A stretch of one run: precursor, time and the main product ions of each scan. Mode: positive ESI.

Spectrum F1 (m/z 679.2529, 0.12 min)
365.1361[100%],
337.1037[58%],
366.1392[22%],
338.1093[11%],
367.1433[4%],
339.1094[3%]

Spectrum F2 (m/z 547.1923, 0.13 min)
337.1048[100%],
338.1080[22%],
233.0779[14%],
339.1109[3%]

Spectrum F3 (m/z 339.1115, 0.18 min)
337.1041[100%],
105.0357[31%],
163.0734[26%],
149.0597[5%],
339.1110[4%]

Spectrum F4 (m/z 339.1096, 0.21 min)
337.1058[100%],
105.0337[45%],
163.0763[27%],
149.0596[15%],
199.0431[5%],
215.0241[4%],
150.0624[4%]

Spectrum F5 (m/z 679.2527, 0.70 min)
365.1359[100%],
337.1050[50%],
366.1389[26%],
338.1085[11%],
367.1436[3%],
339.1115[2%]

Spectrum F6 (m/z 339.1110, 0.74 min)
337.1037[100%],
105.0335[42%],
163.0755[26%],
337.0630[7%],
339.1102[5%],
149.0604[4%]

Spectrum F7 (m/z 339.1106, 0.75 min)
337.1054[100%],
105.0332[27%],
163.0752[26%],
339.1102[6%],
149.0597[4%]

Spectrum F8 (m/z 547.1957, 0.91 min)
337.1042[100%],
338.1074[21%],
233.0785[10%],
234.0830[3%],
339.1113[2%]

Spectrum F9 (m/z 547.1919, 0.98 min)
337.1044[100%],
338.1070[23%],
233.0775[17%]

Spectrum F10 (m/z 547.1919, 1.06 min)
337.1043[100%],
338.1077[23%],
233.0785[14%]

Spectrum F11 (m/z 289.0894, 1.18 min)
289.0899[100%],
231.0835[28%],
105.0328[5%]

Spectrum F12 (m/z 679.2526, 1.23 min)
365.1361[100%],
337.1049[52%],
366.1387[27%],
338.1094[11%],
367.1439[2%]

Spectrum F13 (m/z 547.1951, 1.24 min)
337.1048[100%],
338.1090[22%],
233.0784[13%],
339.1143[3%]

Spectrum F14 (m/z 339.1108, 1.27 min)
337.1053[100%],
105.0348[32%],
163.0744[20%],
339.1100[5%],
215.0217[5%],
337.0320[4%],
197.0120[4%]

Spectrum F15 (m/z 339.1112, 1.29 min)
337.1038[100%],
105.0340[32%],
163.0758[24%],
215.0222[5%],
339.1112[5%]

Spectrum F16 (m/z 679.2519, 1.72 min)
365.1365[100%],
337.1049[45%],
366.1400[23%],
338.1085[9%],
367.1467[3%],
391.0865[2%]

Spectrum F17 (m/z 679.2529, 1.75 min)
365.1365[100%],
337.1052[45%],
366.1393[21%],
338.1080[12%],
367.1449[3%]

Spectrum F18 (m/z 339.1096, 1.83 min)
337.1050[100%],
105.0343[30%],
163.0761[24%],
215.0244[6%],
197.0116[4%],
149.0623[3%]

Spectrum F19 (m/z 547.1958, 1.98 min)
337.1052[100%],
338.1094[22%],
233.0783[14%],
339.1124[3%]

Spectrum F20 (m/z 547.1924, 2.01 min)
337.1047[100%],
338.1081[18%],
233.0785[13%],
339.1101[3%],
234.0818[3%]

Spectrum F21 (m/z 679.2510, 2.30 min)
365.1366[100%],
337.1051[50%],
366.1402[19%],
338.1089[12%],
367.1434[4%]

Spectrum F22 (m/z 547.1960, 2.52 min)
337.1046[100%],
338.1076[21%],
233.0796[16%],
523.1916[3%],
339.1104[2%],
505.1763[2%]

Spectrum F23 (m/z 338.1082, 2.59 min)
338.1062[100%],
137.0594[95%],
149.0590[19%],
105.0362[18%]

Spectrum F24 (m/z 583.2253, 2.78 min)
407.1880[100%],
583.2310[22%],
408.1932[15%],
337.1070[10%],
267.1565[9%],
365.1397[5%],
558.0206[4%],
486.2855[4%],
349.1844[4%],
407.1021[4%]

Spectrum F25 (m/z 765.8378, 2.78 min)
274.0923[100%],
413.2400[64%],
215.1390[57%],
292.1033[39%],
583.3470[25%],
167.0333[18%],
275.0963[17%],
584.3501[17%],
204.0871[16%],
199.1096[15%]

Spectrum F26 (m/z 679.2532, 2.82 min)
365.1371[100%],
337.1056[43%],
366.1404[21%],
338.1072[9%],
347.1239[4%],
367.1432[4%]

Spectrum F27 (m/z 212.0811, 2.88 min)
105.0347[100%],
149.0603[62%],
161.0664[31%],
163.0284[18%],
139.0512[17%],
207.0541[17%],
148.0575[16%],
145.0161[16%],
183.0794[16%],
106.0383[15%]

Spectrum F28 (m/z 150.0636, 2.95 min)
105.0353[100%],
95.0499[33%],
77.0405[22%],
106.0401[7%],
150.0634[4%]

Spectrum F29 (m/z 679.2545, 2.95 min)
365.1362[100%],
337.1059[57%],
366.1401[24%],
338.1071[12%],
367.1444[3%],
339.1119[2%]

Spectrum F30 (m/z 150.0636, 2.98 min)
105.0360[100%],
95.0506[32%],
77.0407[28%],
106.0379[7%],
96.0551[3%]

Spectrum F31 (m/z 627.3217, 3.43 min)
627.3220[100%],
624.0377[12%],
569.3162[5%],
625.0345[2%],
570.3210[1%],
365.1365[1%],
542.0117[1%],
133.0875[1%],
285.1317[1%],
611.2545[1%]

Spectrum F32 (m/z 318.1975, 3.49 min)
149.0598[100%],
150.0634[90%],
105.0349[52%],
106.0368[17%],
151.0654[10%],
298.2266[4%],
73.0296[3%]

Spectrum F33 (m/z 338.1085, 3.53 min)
338.1094[100%],
89.0603[71%],
133.0870[50%],
73.0307[27%],
80.0572[21%],
105.0343[18%],
95.0880[17%],
161.1319[16%]

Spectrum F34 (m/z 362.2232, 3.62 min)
163.0761[100%],
273.1239[89%],
105.0344[65%],
301.1190[58%],
283.1100[32%],
255.1139[27%],
164.0765[18%],
274.1257[17%],
213.1051[16%],
106.0369[13%]

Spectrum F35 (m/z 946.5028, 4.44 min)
462.2689[100%],
480.2789[42%],
463.2721[29%],
498.2894[24%],
337.2535[14%],
481.2823[13%],
516.3006[9%],
464.2698[7%],
499.2937[7%],
338.2578[3%]

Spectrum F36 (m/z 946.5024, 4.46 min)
462.2689[100%],
480.2794[39%],
463.2720[29%],
498.2899[22%],
337.2534[14%],
481.2828[13%],
516.3013[9%],
464.2697[8%],
499.2935[6%],
338.2571[3%]

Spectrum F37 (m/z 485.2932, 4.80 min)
412.2874[100%],
337.2543[51%],
413.2890[28%],
319.2430[19%],
430.2979[18%],
227.1436[14%],
338.2569[12%],
158.0822[11%],
209.1335[9%],
213.1643[8%]

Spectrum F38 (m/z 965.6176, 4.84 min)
412.2863[100%],
430.2968[77%],
466.3185[39%],
464.2852[35%],
448.3080[32%],
413.2892[26%],
431.3005[24%],
337.2536[17%],
467.3206[12%],
465.2882[10%]

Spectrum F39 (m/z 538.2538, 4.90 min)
538.2543[100%],
520.2451[10%],
502.2255[6%],
521.2551[5%],
535.3370[5%],
337.1066[4%],
159.1176[3%],
522.2524[3%],
133.0999[3%],
135.1194[3%]

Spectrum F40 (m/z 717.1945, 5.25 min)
717.1949[100%],
644.1639[55%],
646.1686[26%],
645.1663[22%],
659.1724[18%],
657.1707[17%],
648.1589[16%],
647.1668[12%],
658.1770[9%],
649.1644[5%]

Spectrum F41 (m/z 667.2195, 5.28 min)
337.1049[100%],
353.1021[86%],
622.0284[30%],
609.2546[19%],
354.1069[18%],
338.1116[18%],
227.1456[15%],
126.0548[13%],
549.2350[13%],
204.0861[10%]

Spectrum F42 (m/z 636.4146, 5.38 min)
204.0876[100%],
126.0554[49%],
138.0551[32%],
186.0778[21%],
168.0660[21%],
397.3129[9%],
205.0895[9%],
144.0662[8%],
337.1069[7%],
595.3020[6%]

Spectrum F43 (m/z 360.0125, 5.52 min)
163.0752[100%],
105.0345[74%],
164.0800[15%],
106.0380[11%],
149.0595[7%]

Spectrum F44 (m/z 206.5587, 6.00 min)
105.0349[100%],
197.0141[69%],
179.0030[41%],
95.0507[21%],
160.9917[18%],
150.9859[16%],
106.0397[11%],
198.0154[8%],
77.0409[8%],
78.0450[6%]

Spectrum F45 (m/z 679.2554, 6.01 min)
365.1382[100%],
337.1069[47%],
366.1425[25%],
338.1067[10%],
149.0609[6%],
283.0285[5%],
635.1998[3%],
367.1413[2%],
343.0306[2%]

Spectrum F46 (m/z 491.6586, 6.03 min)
334.0985[100%],
149.0606[62%],
105.0347[41%],
475.1095[28%],
335.1012[13%],
371.0824[12%],
215.0235[11%],
285.0657[9%],
389.0930[9%],
476.1134[8%]

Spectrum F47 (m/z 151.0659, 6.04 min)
105.0363[100%],
95.0506[36%],
77.0405[27%],
106.0391[17%],
149.0609[17%],
96.0540[5%],
78.0438[3%]

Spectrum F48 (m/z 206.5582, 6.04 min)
105.0344[100%],
197.0120[82%],
179.0030[50%],
77.0409[16%],
95.0515[16%],
150.9851[16%],
160.9912[15%],
106.0383[11%],
168.9957[8%],
117.0005[7%]

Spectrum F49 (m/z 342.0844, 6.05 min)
105.0346[100%],
149.0610[50%],
163.0759[22%],
283.0283[18%],
212.9849[16%],
239.0013[16%],
150.9842[15%],
168.9959[9%],
195.0121[7%],
106.0391[7%]

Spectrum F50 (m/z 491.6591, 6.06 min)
334.0988[100%],
149.0608[62%],
105.0348[39%],
475.1098[30%],
335.1017[13%],
371.0826[12%],
215.0237[12%],
389.0936[10%],
285.0666[9%],
476.1136[8%]

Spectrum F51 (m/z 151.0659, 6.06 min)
105.0361[100%],
95.0503[33%],
77.0405[23%],
106.0390[17%],
149.0608[16%],
96.0540[4%],
78.0434[2%]

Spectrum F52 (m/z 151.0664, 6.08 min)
105.0364[100%],
95.0506[36%],
77.0405[28%],
106.0388[18%],
149.0611[16%],
96.0536[5%],
78.0446[3%]

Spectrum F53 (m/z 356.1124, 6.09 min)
149.0610[100%],
105.0342[54%],
215.0232[13%],
197.0133[10%],
311.0837[8%],
285.0692[7%],
179.0030[6%],
163.0778[6%],
77.0405[5%],
267.0546[4%]

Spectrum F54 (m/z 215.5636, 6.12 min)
105.0343[100%],
197.0132[89%],
179.0022[50%],
95.0510[24%],
160.9921[19%],
77.0410[12%],
117.0039[9%],
106.0432[8%]

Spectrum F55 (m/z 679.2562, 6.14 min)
365.1386[100%],
337.1072[49%],
366.1415[22%],
338.1095[10%],
367.1454[3%]

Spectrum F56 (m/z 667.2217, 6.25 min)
337.1070[100%],
373.2286[23%],
338.1097[21%],
391.2399[11%],
355.2172[9%],
622.0332[6%],
351.1751[4%],
374.2307[4%],
353.1015[4%],
233.0799[4%]

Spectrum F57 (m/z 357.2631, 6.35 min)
357.2634[100%],
105.0345[28%],
163.0764[23%],
355.2813[9%],
149.0596[6%],
106.0365[4%]

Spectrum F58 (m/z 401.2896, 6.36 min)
401.2898[100%],
399.3113[9%],
149.0613[8%],
215.0228[7%],
197.0153[6%],
105.0362[5%],
285.0660[4%],
399.2538[4%],
345.1468[3%],
147.1160[3%]

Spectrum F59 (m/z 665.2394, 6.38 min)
351.1222[100%],
337.1060[81%],
352.1267[22%],
338.1115[16%],
353.1303[3%],
622.0388[3%],
339.1108[2%]

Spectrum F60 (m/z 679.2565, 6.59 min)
337.1071[100%],
365.1385[59%],
338.1106[20%],
366.1416[13%]

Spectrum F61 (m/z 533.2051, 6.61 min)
105.0353[100%],
362.1311[88%],
503.1419[86%],
163.0756[70%],
504.1490[35%],
531.3698[22%],
521.1506[13%],
215.0225[11%],
399.1149[11%],
164.0803[10%]

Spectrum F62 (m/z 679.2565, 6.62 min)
337.1067[100%],
365.1386[61%],
338.1105[19%],
366.1420[14%],
339.1122[2%]

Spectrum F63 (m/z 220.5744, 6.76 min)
215.0234[100%],
105.0362[93%],
197.0134[68%],
179.0034[34%],
150.9853[18%],
160.9913[18%],
95.0505[15%],
77.0402[11%],
168.9962[7%],
216.0258[4%]

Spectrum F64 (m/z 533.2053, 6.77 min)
163.0765[100%],
105.0348[87%],
362.1304[76%],
503.1415[71%],
399.1142[49%],
521.1511[27%],
301.1115[27%],
504.1455[23%],
215.0230[14%],
381.1046[12%]

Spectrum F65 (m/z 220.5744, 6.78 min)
215.0239[100%],
105.0351[81%],
197.0137[58%],
179.0030[32%],
95.0516[17%],
150.9850[14%],
160.9920[13%],
77.0417[11%],
168.9951[7%],
216.0265[6%]

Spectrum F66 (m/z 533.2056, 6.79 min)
163.0766[100%],
105.0346[82%],
503.1407[77%],
362.1305[75%],
399.1135[49%],
521.1517[28%],
301.1113[27%],
504.1445[23%],
215.0239[13%],
381.1052[12%]

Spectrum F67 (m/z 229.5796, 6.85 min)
215.0234[100%],
105.0363[95%],
197.0146[59%],
179.0040[42%],
160.9911[17%],
95.0514[12%],
77.0411[9%],
216.0242[6%]

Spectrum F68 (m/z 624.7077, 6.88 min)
622.0339[100%],
623.0364[18%],
540.0102[10%],
477.9930[4%],
558.0204[3%],
393.9733[2%],
624.7050[2%],
475.9977[2%],
455.9904[2%]

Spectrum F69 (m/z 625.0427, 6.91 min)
622.0336[100%],
623.0362[17%],
540.0097[10%],
477.9922[4%],
558.0214[4%],
625.0408[2%],
475.9975[2%],
393.9730[2%]

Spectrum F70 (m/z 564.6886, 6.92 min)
133.0869[100%],
247.2083[72%],
89.0620[70%],
177.1139[64%],
451.2339[58%],
407.2063[47%],
495.2609[36%],
121.0656[34%],
144.0790[33%],
291.2329[32%]

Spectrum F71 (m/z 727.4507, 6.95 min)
727.4451[100%],
133.0880[12%],
247.2077[7%],
177.1143[6%],
89.0615[6%],
291.2366[5%],
724.4348[5%],
724.9406[5%],
144.0789[4%],
407.2081[3%]

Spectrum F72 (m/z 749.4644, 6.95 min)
749.4576[100%],
133.0870[11%],
247.2082[7%],
89.0617[6%],
291.2357[6%],
746.4474[6%],
177.1136[5%],
746.9560[5%],
144.0784[4%],
166.0919[4%]

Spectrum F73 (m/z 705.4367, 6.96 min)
705.4315[100%],
365.1393[28%],
133.0875[10%],
247.2088[7%],
702.4230[7%],
291.2338[5%],
89.0615[5%],
177.1139[5%],
702.9272[5%],
366.1435[5%]

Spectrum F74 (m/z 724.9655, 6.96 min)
133.0875[100%],
247.2083[52%],
291.2345[52%],
89.0619[51%],
177.1138[44%],
144.0784[31%],
166.0923[29%],
451.2360[23%],
121.0659[23%],
407.2079[23%]

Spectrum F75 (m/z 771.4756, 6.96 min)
771.4707[100%],
133.0873[12%],
291.2340[8%],
177.1145[7%],
247.2077[7%],
89.0623[6%],
768.9667[5%],
144.0794[5%],
768.4630[5%],
451.2340[5%]

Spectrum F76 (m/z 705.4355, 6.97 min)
705.4323[100%],
365.1407[17%],
133.0878[8%],
247.2089[6%],
89.0619[5%],
702.4228[5%],
702.9255[5%],
177.1144[5%],
291.2355[4%],
144.0791[3%]

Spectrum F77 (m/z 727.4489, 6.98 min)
727.4470[100%],
133.0882[10%],
177.1143[7%],
247.2086[6%],
724.9404[6%],
89.0621[5%],
724.4388[5%],
291.2355[5%],
144.0798[4%],
725.4464[4%]

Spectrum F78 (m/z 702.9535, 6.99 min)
365.1400[100%],
133.0878[94%],
247.2092[67%],
89.0618[49%],
291.2348[48%],
177.1140[47%],
451.2363[32%],
121.0668[30%],
166.0917[25%],
407.2090[24%]

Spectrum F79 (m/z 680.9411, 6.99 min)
365.1406[100%],
337.1096[43%],
133.0883[21%],
366.1436[20%],
247.2094[14%],
89.0621[11%],
338.1127[9%],
177.1140[9%],
291.2360[8%],
144.0783[7%]

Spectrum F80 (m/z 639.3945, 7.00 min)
639.3915[100%],
636.3819[9%],
133.0874[8%],
636.8856[7%],
247.2086[6%],
89.0617[5%],
177.1129[4%],
121.0658[3%],
451.2339[3%],
291.2350[3%]

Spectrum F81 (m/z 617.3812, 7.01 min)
617.3781[100%],
540.0119[23%],
614.3685[10%],
477.9947[8%],
133.0873[8%],
558.0241[7%],
614.8704[6%],
475.9992[5%],
247.2086[5%],
393.9741[4%]

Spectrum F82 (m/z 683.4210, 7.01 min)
683.4194[100%],
366.1446[12%],
365.1401[10%],
337.1089[6%],
680.4077[6%],
133.0881[6%],
680.9118[6%],
247.2085[5%],
338.1111[5%],
89.0623[5%]

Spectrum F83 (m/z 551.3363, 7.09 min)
551.3381[100%],
548.3240[7%],
89.0613[6%],
133.0858[5%],
121.0674[5%],
451.2348[5%],
549.3347[5%],
247.2064[5%],
177.1127[4%],
548.8310[4%]

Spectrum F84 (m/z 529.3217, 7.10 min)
529.3212[100%],
341.3056[25%],
526.3138[17%],
526.8132[12%],
342.3098[10%],
133.0882[10%],
527.3140[8%],
451.2326[6%],
233.0765[6%],
247.2075[6%]

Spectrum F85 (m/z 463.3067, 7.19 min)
463.3065[100%],
433.1958[11%],
451.2067[7%],
415.1830[4%],
461.2202[4%],
434.2003[3%],
186.0869[3%],
337.1628[3%],
397.1781[2%],
126.0221[2%]

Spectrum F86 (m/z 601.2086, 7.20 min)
601.2090[100%],
381.0963[24%],
233.0792[20%],
382.1010[5%],
479.1698[5%],
365.1360[2%],
261.1117[2%],
480.1768[2%],
234.0819[2%],
148.0040[1%]

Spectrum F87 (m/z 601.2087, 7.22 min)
601.2090[100%],
233.0801[17%],
381.0974[17%],
479.1717[12%],
382.1014[4%],
480.1751[4%],
234.0829[3%],
133.0887[2%],
261.1143[1%],
365.1392[1%]

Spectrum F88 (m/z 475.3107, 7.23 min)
475.3121[100%],
473.3488[44%],
472.3040[29%],
472.8006[24%],
177.1137[14%],
89.0608[7%],
205.1213[6%],
371.2156[5%]

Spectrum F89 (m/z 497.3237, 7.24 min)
497.3229[100%],
494.3132[21%],
495.3173[13%],
494.8185[10%],
495.2908[8%],
177.1110[8%],
184.0753[8%],
133.0885[6%],
433.1997[6%],
105.0347[6%]

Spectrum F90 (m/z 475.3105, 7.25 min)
475.3114[100%],
473.3470[74%],
472.3018[16%],
472.8028[9%],
449.1703[8%],
89.0616[8%],
177.1143[6%],
133.0843[6%],
472.7688[4%]

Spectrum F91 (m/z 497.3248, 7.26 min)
497.3238[100%],
494.3171[12%],
494.8162[12%],
133.0877[11%],
495.3172[11%],
89.0631[10%],
184.0724[7%],
433.1952[6%],
177.1140[5%],
451.2131[5%]

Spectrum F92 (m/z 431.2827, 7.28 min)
429.3211[100%],
431.2831[34%],
428.7808[19%],
428.2762[14%],
215.0218[9%],
251.0856[5%],
233.0714[5%],
89.0614[5%]

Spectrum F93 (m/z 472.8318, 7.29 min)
133.0855[100%],
144.0781[80%],
89.0601[67%],
415.1879[62%],
177.1155[56%],
471.3011[56%],
251.0562[55%],
375.1879[55%],
471.2068[48%]

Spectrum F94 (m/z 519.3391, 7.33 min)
519.3364[100%],
517.3793[26%],
516.3287[10%],
133.0857[8%],
517.3349[7%],
516.8307[7%],
177.1165[5%],
89.0625[3%],
144.0792[3%],
289.1657[2%]

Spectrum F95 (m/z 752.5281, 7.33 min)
752.5275[100%],
749.4528[2%],
337.1086[2%]

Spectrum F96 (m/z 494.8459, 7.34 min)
89.0620[100%],
133.0883[77%],
124.0819[29%],
251.0800[29%],
481.2672[29%],
184.0743[25%],
144.0778[25%],
492.3100[25%],
177.1142[24%],
221.1391[24%]

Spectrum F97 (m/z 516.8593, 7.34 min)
89.0610[100%],
133.0863[67%],
514.3180[67%],
177.1129[43%],
449.1671[39%],
155.0978[30%],
463.2467[30%]

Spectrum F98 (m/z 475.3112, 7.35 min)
475.3099[100%],
473.3481[54%],
472.2998[16%],
472.8015[15%],
89.0605[5%],
177.1114[4%],
133.0869[4%],
450.2897[3%],
166.0901[3%],
289.1650[3%]

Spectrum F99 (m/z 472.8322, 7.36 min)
133.0871[100%],
89.0618[95%],
177.1115[47%],
450.2824[35%],
277.0969[30%],
144.0803[28%],
333.1867[28%],
337.1023[24%],
251.0783[24%]

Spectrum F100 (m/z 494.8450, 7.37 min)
133.0872[100%],
89.0620[84%],
177.1150[50%],
184.0706[49%],
492.3107[42%],
493.3354[39%],
102.0692[36%],
277.1040[36%],
333.1891[33%],
472.3002[33%]

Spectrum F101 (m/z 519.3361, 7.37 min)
519.3363[100%],
517.3738[91%],
516.3276[9%],
516.8337[5%],
133.0867[4%],
144.0777[4%],
89.0599[3%],
333.1913[3%],
449.1719[3%],
251.0857[3%]

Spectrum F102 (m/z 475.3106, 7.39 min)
475.3093[100%],
473.3484[84%],
472.3014[20%],
472.8047[16%],
473.3014[13%],
133.0876[9%],
89.0610[7%],
177.1138[4%],
251.0816[4%],
289.1651[3%]

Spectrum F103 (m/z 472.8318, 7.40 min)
89.0586[100%],
133.0870[66%],
177.1138[63%],
318.2083[30%],
251.0821[27%]

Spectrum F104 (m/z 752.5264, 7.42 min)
751.5233[100%],
752.5267[37%],
751.3151[1%]

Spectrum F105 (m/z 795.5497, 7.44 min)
795.5499[100%],
792.6013[1%]

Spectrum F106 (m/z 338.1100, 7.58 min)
338.1081[100%],
277.0935[55%],
207.0572[38%],
233.0688[33%],
251.0833[31%],
105.0333[29%],
249.1183[26%],
181.0388[19%],
215.0226[19%],
163.0334[17%]

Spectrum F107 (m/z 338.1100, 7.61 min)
338.1113[100%],
251.0791[21%],
227.1000[16%],
207.0574[14%]

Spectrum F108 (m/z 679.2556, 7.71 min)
365.1380[100%],
337.1066[49%],
677.4838[31%],
366.1414[22%],
338.1099[12%],
367.1415[4%]

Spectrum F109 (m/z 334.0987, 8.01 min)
149.0609[100%],
105.0349[35%],
150.0641[13%],
215.0225[6%],
178.9999[5%],
197.0105[4%]

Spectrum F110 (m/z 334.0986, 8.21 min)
149.0602[100%],
105.0344[25%],
215.0224[7%],
150.0627[5%]

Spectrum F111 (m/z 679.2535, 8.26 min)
365.1371[100%],
337.1056[54%],
366.1390[23%],
338.1087[10%],
367.1461[3%]

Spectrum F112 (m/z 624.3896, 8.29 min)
622.0309[100%],
540.0076[11%],
477.9904[4%],
558.0182[4%],
475.9936[2%],
393.9712[2%]

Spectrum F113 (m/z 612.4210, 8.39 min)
612.4177[100%],
609.3416[30%],
337.1036[16%],
610.3418[14%],
315.0966[6%]

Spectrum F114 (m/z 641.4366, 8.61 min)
641.4361[100%],
337.1049[14%],
325.2001[7%],
639.4402[5%],
175.1326[4%],
133.0875[4%]

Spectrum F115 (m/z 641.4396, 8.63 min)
641.4390[100%],
325.2002[8%],
337.1086[8%],
447.2920[4%],
338.1047[4%]

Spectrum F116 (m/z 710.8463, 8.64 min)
365.1348[100%],
366.1400[40%],
337.1057[23%],
117.0911[15%],
108.0868[9%],
563.3678[8%],
233.1735[8%],
175.1312[7%],
157.1225[7%],
367.1413[6%]

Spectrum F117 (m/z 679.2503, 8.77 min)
365.1364[100%],
337.1042[45%],
366.1403[22%],
338.1082[9%],
367.1440[3%]

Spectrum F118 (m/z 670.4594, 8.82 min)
670.4578[100%],
337.1062[8%],
650.6022[5%],
338.1060[4%],
667.4807[4%],
365.1353[4%],
283.2639[4%],
117.0894[3%],
311.2979[3%],
280.2524[3%]

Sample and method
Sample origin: Homo sapiens
Mass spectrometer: maXis
Preparation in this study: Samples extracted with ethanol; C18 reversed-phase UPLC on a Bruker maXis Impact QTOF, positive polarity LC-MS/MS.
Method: C18 RP-UPLC maXis Impact positive mode
Material: feces
Clinical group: healthy late preterm infant
